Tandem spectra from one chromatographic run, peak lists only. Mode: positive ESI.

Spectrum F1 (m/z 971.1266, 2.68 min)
971.134:100 660.272:3 659.289:2 233.184:2 133.086:1 643.322:1 277.225:1

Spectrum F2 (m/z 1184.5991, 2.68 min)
531.273:100 1184.599:36 637.302:23 548.297:7 397.202:6 654.326:4 119.087:3 411.182:3 581.248:2 263.128:2

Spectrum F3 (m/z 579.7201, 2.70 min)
579.724:100 562.395:59 277.214:15 177.120:15 570.908:11 309.208:8 253.260:7 89.059:7 133.085:7 233.188:7

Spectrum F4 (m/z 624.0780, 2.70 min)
624.085:100 277.217:17 233.188:11 147.081:11 57.075:9 133.084:8 89.062:7 559.852:5 121.066:4 388.245:4

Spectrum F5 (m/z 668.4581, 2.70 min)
668.459:100 637.304:13 233.201:8 547.824:6 177.111:4 175.099:2 133.085:1 165.085:1

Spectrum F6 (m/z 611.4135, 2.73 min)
355.059:100 177.105:18

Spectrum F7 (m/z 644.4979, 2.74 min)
503.363:100 531.282:75 133.083:19 277.225:13 209.124:12 100.110:8 119.088:7

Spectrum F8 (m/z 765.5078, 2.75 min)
765.504:100 748.546:2 133.085:2 233.188:2 757.021:2 165.091:1 277.222:1 177.106:1 131.067:1 255.159:1

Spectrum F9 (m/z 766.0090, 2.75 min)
766.008:100 757.510:3 177.111:3 748.552:2 233.191:2 133.086:2 221.140:1 303.229:1 752.508:1 175.096:1

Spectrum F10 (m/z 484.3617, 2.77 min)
484.363:100 271.153:27 299.149:15 165.089:5 327.214:4 277.208:4 73.031:3 411.276:3 327.229:3 177.113:2

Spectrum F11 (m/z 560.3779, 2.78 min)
560.374:100 515.357:9 233.184:9 121.060:5 57.073:4 486.796:4 147.074:3 103.045:2 403.238:2

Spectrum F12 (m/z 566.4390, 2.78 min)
566.441:100 425.325:29 100.111:10 133.082:4 510.368:3 121.071:3 184.072:3 57.073:2 209.119:1

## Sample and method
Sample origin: Rattus norvegicus
Sample: treatment: 10 minutes exercise; method: positive mode; strain: low capacity runner (LCR); material: isolated skeletal muscle mitochondria (gastrocnemius)
Data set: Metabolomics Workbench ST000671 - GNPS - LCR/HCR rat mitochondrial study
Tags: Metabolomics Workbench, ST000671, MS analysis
